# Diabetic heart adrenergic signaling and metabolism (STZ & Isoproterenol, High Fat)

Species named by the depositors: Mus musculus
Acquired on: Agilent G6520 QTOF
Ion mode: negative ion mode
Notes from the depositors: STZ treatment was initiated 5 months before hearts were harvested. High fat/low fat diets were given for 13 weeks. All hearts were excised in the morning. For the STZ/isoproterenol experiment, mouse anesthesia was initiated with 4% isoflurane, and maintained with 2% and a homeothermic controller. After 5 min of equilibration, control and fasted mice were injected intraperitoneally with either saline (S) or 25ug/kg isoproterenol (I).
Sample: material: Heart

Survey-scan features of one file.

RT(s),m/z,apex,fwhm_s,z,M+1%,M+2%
632,984.001,1.4e3,19,-,-,-
639,345.091,1.4e3,55,-,-,-
642,141.017,4.0e3,212,-,-,-
647,959.966,1.5e3,11,-,-,-
679,274.053,2.3e3,196,-,-,-
684,983.997,1.6e3,141,-,-,-
691,249.038,1.8e3,195,-,-,-
693,195.811,1.7e3,141,-,-,-
695,325.026,2.7e3,358,-,-,-
697,327.026,1.3e3,38,-,-,-
699,255.233,2.0e3,174,-,-,-
702,160.843,1.5e3,84,-,-,-
705,247.043,3.9e3,203,-,-,-
712,197.808,2.2e3,226,-,-,-
713,283.264,1.6e3,128,-,-,-
721,288.910,1.8e3,41,-,-,-
725,345.090,2.3e3,210,-,-,-
727,288.909,2.3e3,13,-,-,-
733,421.228,1.3e3,33,-,-,-
740,258.921,1.6e3,80,-,-,-
752,407.280,1.3e3,50,-,-,-
755,249.039,1.3e3,7,-,-,-
755,461.270,1.3e3,8,-,-,-
771,489.282,1.4e3,17,-,-,-
790,489.277,1.5e3,7,-,-,-
790,116.964,1.3e3,74,-,-,-
795,160.842,1.3e3,227,-,-,-
811,268.902,1.3e3,52,-,-,-
829,195.907,1.4e3,227,-,-,-
830,196.906,1.5e3,11,-,-,-
837,489.280,1.6e3,85,-,-,-
841,959.974,1.4e3,167,-,-,-
848,255.232,1.5e3,19,-,-,-
849,176.897,1.6e3,191,-,-,-
853,194.907,5.7e3,442,-,-,-
855,174.956,1.6e3,338,-,-,-
858,198.955,1.5e3,40,-,-,-
866,272.884,2.3e3,358,-,-,-
869,325.027,1.9e3,21,-,-,-
875,174.957,1.5e3,11,-,-,-
876,336.899,1.3e3,45,-,-,-
913,938.005,1.8e3,596,-,-,-
917,247.044,1.6e3,21,-,-,-
919,489.284,1.6e3,15,-,-,-
920,258.922,3.2e3,178,-,-,-
921,274.053,1.3e3,120,-,-,-
922,489.280,2.2e3,75,-,-,-
923,390.256,1.3e3,74,-,-,-
931,247.042,1.9e3,26,-,-,-
934,287.913,1.9e3,98,-,-,-
939,173.958,1.3e3,94,-,-,-
941,463.275,1.4e3,81,1,32,-
942,255.233,1.6e3,218,-,-,-
943,447.275,1.8e3,225,1,40,-
947,247.045,1.7e3,14,-,-,-
948,306.077,1.4e3,43,-,-,-
952,983.997,2.0e3,316,-,-,-
958,434.298,1.7e3,74,-,-,-
958,312.906,1.6e3,36,-,-,-
963,247.045,1.5e3,9,-,-,-
963,274.883,1.4e3,75,-,-,-
964,287.913,2.1e3,55,-,-,-
972,435.284,1.4e3,140,-,-,-
976,345.091,1.3e3,42,-,-,-
977,463.275,1.4e3,14,-,-,-
989,247.043,1.8e3,86,-,-,-
996,581.368,1.4e3,314,-,-,-
997,325.023,1.9e3,130,-,-,-
1004,312.905,1.4e3,35,-,-,-
1015,503.277,1.4e3,236,-,-,-
1015,435.284,1.4e3,36,-,-,-
1020,390.255,1.4e3,135,-,-,-
1020,289.910,1.3e3,60,-,-,-
1021,449.291,2.0e3,293,-,-,-
1022,488.286,1.3e3,38,-,-,-
1030,434.298,1.8e3,74,-,-,-
1032,208.935,9.3e3,369,-,-,-
1035,247.043,1.6e3,70,-,-,-
1037,312.908,1.5e3,4,-,-,-
1038,487.284,3.5e3,268,-,-,-
1040,489.280,2.4e3,201,1,30,-
1044,176.902,1.3e3,18,-,-,-
1048,463.274,1.8e3,85,-,-,-
1049,435.286,1.5e3,32,-,-,-
1052,198.955,2.0e3,255,-,-,-
1057,407.281,5.7e3,219,-,-,-
1057,297.824,1.4e3,89,-,-,-
1060,408.282,1.7e3,176,-,-,-
1062,434.298,1.8e3,93,-,-,-
1066,268.902,1.9e3,180,-,-,-
1067,433.297,5.9e3,275,-,-,-
1070,210.932,4.3e3,348,-,-,-
1071,435.284,1.4e3,38,-,-,-
1072,209.935,1.3e3,96,-,-,-
1073,461.273,3.6e3,224,-,-,-
1074,233.925,6.4e3,235,-,-,-
1075,214.915,3.1e3,225,-,-,-
1076,503.277,1.4e3,83,-,-,-
1077,364.890,3.2e3,175,-,-,-
1078,447.275,1.7e3,53,-,-,-
